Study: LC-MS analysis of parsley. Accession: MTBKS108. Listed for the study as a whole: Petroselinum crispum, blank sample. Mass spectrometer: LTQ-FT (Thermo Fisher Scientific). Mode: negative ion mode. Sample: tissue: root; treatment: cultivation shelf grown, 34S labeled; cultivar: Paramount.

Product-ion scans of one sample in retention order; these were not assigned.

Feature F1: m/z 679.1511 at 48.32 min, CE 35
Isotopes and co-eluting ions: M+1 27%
633.222; 3
635.253; 100

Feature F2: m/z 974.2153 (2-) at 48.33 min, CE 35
301.220; 5
325.077; 6
341.106; 3
390.243; 8
415.293; 6
447.220; 8
474.103; 9
488.106; 4
498.970; 4
531.534; 3
541.272; 7
542.456; 3
547.610; 2
557.393; 3
573.262; 3
605.303; 100
606.363; 36
607.203; 9
619.393; 4
651.314; 9
659.308; 6
696.082; 10
740.470; 4
764.320; 14
789.295; 7
793.410; 4
797.608; 6
799.544; 4
813.465; 23
903.364; 13
931.185; 31
947.059; 13
1299.061; 18
1299.934; 21
1300.884; 76
1537.385; 2

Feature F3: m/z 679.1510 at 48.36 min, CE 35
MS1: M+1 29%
635.247; 100

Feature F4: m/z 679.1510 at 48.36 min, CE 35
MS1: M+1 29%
470.260; 3
635.515; 18
636.266; 100

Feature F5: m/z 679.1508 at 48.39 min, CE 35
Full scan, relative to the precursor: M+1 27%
253.124; 31
258.209; 31
278.146; 11
377.031; 30
379.337; 12
399.039; 19
413.280; 13
417.215; 5
501.454; 26
505.459; 31
516.891; 61
547.117; 14
577.786; 11
589.532; 13
635.270; 89
657.170; 19
661.354; 100

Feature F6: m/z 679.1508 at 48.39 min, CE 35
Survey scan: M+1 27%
634.558; 2
635.499; 27
636.361; 100

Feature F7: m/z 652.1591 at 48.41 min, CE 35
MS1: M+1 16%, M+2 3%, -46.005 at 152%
197.179; 9
216.870; 11
274.939; 10
277.140; 11
292.346; 7
298.271; 6
314.187; 19
400.489; 13
441.159; 13
462.366; 7
466.292; 19
475.341; 50
505.136; 11
509.540; 9
531.369; 9
532.841; 10
545.750; 8
562.028; 13
564.488; 13
571.982; 7
575.282; 15
589.850; 32
590.593; 14
592.582; 11
597.344; 9
606.215; 23
607.228; 33
608.117; 100
608.798; 62
610.338; 7
619.108; 9
620.059; 8
621.094; 13
630.153; 20
633.388; 28
634.412; 39

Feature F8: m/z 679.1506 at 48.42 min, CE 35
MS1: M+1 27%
636.228; 100

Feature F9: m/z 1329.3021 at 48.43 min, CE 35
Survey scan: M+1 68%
1067.789; 100
1267.531; 50

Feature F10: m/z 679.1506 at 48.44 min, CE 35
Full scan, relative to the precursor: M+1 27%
359.085; 12
599.211; 3
635.267; 14
636.410; 22
637.273; 100
663.261; 2

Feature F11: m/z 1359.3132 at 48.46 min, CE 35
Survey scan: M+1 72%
585.980; 49
1214.914; 100

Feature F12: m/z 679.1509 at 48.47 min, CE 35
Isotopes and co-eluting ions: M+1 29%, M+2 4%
359.202; 41
470.200; 3
472.426; 2
505.406; 4
599.113; 4
635.403; 9
636.237; 23
637.284; 100
673.798; 2

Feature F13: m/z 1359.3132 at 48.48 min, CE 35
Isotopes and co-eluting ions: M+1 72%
709.485; 4
948.456; 7
1111.491; 16
1195.563; 38
1197.109; 12
1272.151; 20
1311.638; 14
1315.239; 100
1341.087; 17

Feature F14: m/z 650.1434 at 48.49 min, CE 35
215.126; 5
373.993; 15
405.075; 20
473.305; 19
492.542; 3
504.434; 5
505.618; 67
507.337; 6
548.299; 25
566.438; 4
577.262; 30
587.572; 4
589.362; 12
591.134; 13
604.235; 22
605.274; 7
606.225; 100
606.938; 2
608.048; 43
619.500; 9
631.171; 14
632.322; 5

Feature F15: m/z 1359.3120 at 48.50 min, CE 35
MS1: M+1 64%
672.966; 37
1194.495; 100
1341.489; 87

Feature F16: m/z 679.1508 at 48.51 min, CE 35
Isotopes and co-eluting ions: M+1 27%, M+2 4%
207.009; 2
283.252; 5
313.336; 5
326.664; 3
344.060; 3
359.117; 100
457.408; 3
470.231; 3
599.017; 7
636.085; 16
637.212; 51
663.142; 9
666.317; 2

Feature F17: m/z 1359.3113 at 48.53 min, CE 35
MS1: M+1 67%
707.001; 48
1044.371; 100

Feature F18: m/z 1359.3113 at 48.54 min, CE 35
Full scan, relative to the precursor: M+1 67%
795.249; 57
942.657; 82
1060.384; 39
1153.623; 10
1161.656; 7
1196.969; 100
1220.653; 12
1316.301; 11
1329.617; 12

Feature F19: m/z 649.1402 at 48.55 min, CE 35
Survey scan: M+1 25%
243.021; 22
252.767; 11
257.310; 3
273.322; 22
280.329; 9
315.084; 34
325.133; 9
363.401; 18
378.373; 6
379.094; 12
395.199; 8
399.153; 12
404.304; 8
407.428; 24
417.403; 11
423.257; 15
447.102; 13
453.114; 18
489.102; 17
505.283; 10
518.959; 29
521.195; 7
528.228; 5
533.799; 23
545.425; 6
549.316; 14
591.371; 18
593.253; 25
604.549; 12
605.606; 7
607.097; 61
615.086; 21
620.692; 17
629.113; 24
630.446; 8
633.419; 100

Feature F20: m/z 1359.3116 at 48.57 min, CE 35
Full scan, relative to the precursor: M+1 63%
609.831; 29
635.553; 29
891.001; 54
1154.304; 26
1168.439; 29
1197.245; 17
1198.134; 13
1238.898; 37
1271.056; 24
1332.910; 59
1336.216; 100

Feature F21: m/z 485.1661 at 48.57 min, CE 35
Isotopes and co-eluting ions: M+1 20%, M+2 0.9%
149.043; 3
156.945; 18
161.149; 3
172.929; 38
175.051; 41
191.076; 20
192.982; 100
203.226; 2
215.033; 13
235.131; 53
242.990; 3
299.332; 3
319.357; 3
323.096; 7
337.162; 34
347.278; 5
367.301; 11
383.089; 3
384.861; 3
403.484; 2
423.268; 8
425.198; 37
438.307; 2
441.451; 6
449.301; 10
462.097; 4
464.190; 3
467.232; 34
470.332; 6

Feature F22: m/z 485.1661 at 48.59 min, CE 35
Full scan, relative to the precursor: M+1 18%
145.107; 6
147.068; 4
148.914; 2
157.007; 5
170.083; 3
173.054; 23
174.992; 39
191.210; 10
193.010; 100
213.763; 5
214.867; 7
217.193; 3
219.134; 4
235.142; 50
242.946; 2
258.996; 5
304.326; 4
311.127; 2
337.152; 28
339.412; 2
364.891; 2
367.295; 8
385.451; 8
389.019; 2
397.107; 4
410.709; 2
425.278; 49
441.188; 7
466.718; 8
467.360; 24
470.329; 2

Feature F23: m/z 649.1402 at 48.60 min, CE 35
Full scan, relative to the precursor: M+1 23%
225.088; 12
242.982; 21
244.240; 15
291.191; 6
299.340; 15
309.965; 28
315.159; 100
330.823; 17
376.872; 7
379.255; 5
405.212; 8
413.162; 40
441.254; 19
457.296; 8
475.318; 43
483.328; 15
489.158; 30
505.513; 10
514.226; 13
520.245; 18
531.571; 9
578.477; 8
588.193; 10
605.126; 21
606.288; 42
607.508; 36
608.127; 19
615.681; 10
632.253; 48
633.083; 8
633.732; 6
636.316; 7

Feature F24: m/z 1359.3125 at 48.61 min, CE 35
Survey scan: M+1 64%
845.487; 31
1058.186; 22
1124.267; 23
1136.181; 44
1154.089; 31
1180.342; 65
1184.803; 33
1197.961; 45
1199.166; 84
1273.908; 15
1317.509; 71
1329.598; 38
1330.458; 100
1342.761; 21

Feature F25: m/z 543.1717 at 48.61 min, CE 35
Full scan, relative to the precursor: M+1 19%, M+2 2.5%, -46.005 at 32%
205.253; 89
231.054; 59
234.910; 71
249.081; 86
347.909; 94
470.302; 77
471.026; 36
497.086; 23
501.569; 52
513.324; 100

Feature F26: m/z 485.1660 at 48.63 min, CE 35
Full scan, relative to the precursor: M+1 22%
148.900; 8
157.053; 13
162.916; 3
173.046; 18
174.987; 38
190.991; 9
193.020; 100
199.044; 3
203.056; 2
213.210; 4
215.029; 11
217.033; 8
232.909; 3
235.045; 44
259.971; 2
323.223; 8
337.163; 39
355.331; 3
367.240; 9
383.154; 2
407.225; 2
423.420; 4
425.216; 36
438.229; 4
439.246; 3
441.040; 3
465.336; 4
467.260; 45
470.366; 3
471.089; 3

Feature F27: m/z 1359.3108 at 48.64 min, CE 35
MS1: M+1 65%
587.208; 14
981.390; 26
1017.026; 38
1071.676; 7
1197.767; 11
1275.551; 12
1330.050; 83
1334.322; 18
1342.568; 100

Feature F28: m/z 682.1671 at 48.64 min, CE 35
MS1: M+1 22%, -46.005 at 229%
359.177; 16
360.197; 4
545.281; 22
637.416; 15
638.337; 100
646.505; 2

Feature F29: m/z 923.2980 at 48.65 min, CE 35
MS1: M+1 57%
517.234; 5
547.339; 4
713.304; 7
743.402; 9
863.364; 2
893.328; 100
905.352; 23

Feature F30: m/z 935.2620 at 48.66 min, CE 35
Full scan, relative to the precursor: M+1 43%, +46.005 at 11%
545.311; 41
739.215; 100
793.253; 5
887.210; 13
917.129; 8

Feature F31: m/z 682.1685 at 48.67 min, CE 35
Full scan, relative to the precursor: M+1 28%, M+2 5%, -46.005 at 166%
337.157; 2
359.271; 3
545.204; 11
637.732; 22
638.415; 100
664.123; 2

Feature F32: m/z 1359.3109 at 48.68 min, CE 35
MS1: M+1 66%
574.957; 46
593.323; 36
635.340; 89
644.331; 67
645.310; 21
713.847; 29
1119.223; 44
1198.689; 14
1289.272; 47
1301.378; 26
1315.656; 100

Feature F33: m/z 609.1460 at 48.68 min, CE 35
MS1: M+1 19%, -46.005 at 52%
207.200; 7
267.267; 3
269.187; 93
270.173; 52
271.129; 22
272.111; 60
344.092; 11
382.391; 36
399.379; 6
400.450; 6
413.196; 14
446.419; 4
447.801; 11
453.519; 17
458.218; 11
461.364; 8
474.320; 6
475.286; 4
476.351; 30
478.893; 3
503.453; 4
505.229; 5
526.280; 4
528.737; 8
534.083; 58
546.057; 11
547.803; 51
548.523; 22
549.356; 31
564.014; 19
565.250; 10
566.286; 100
567.194; 9
578.623; 14
590.705; 5
591.505; 15

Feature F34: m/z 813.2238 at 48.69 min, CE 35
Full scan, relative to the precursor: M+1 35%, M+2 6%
270.975; 11
279.165; 4
343.331; 8
408.399; 4
415.309; 7
433.192; 7
488.243; 8
493.202; 4
505.345; 8
518.317; 4
533.150; 4
547.283; 14
563.247; 10
565.165; 100
571.515; 4
587.140; 5
587.913; 5
588.526; 8
603.192; 4
607.399; 8
632.502; 7
636.864; 9
649.476; 11
725.445; 23
745.542; 6
750.281; 9
751.408; 12
753.511; 7
754.677; 4
767.241; 12
768.953; 37
769.563; 15
776.103; 5
794.249; 10
795.446; 8
799.325; 6

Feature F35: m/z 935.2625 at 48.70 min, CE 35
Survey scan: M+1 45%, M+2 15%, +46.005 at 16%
545.292; 41
563.271; 2
739.216; 100
793.331; 5
887.222; 13
916.686; 2
917.333; 7

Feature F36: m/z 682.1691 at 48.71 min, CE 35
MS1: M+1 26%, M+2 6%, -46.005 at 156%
337.093; 2
545.345; 19
636.365; 3
637.401; 15
638.344; 100

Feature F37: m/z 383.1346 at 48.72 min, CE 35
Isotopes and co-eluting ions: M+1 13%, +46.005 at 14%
164.002; 26
179.043; 100

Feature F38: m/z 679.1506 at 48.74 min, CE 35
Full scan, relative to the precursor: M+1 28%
635.212; 100

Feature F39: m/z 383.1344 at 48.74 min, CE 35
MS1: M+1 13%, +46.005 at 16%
164.007; 24
179.054; 100

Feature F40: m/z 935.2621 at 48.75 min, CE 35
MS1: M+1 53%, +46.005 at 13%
545.243; 38
563.302; 3
739.255; 100
793.207; 5
887.293; 11
917.330; 7
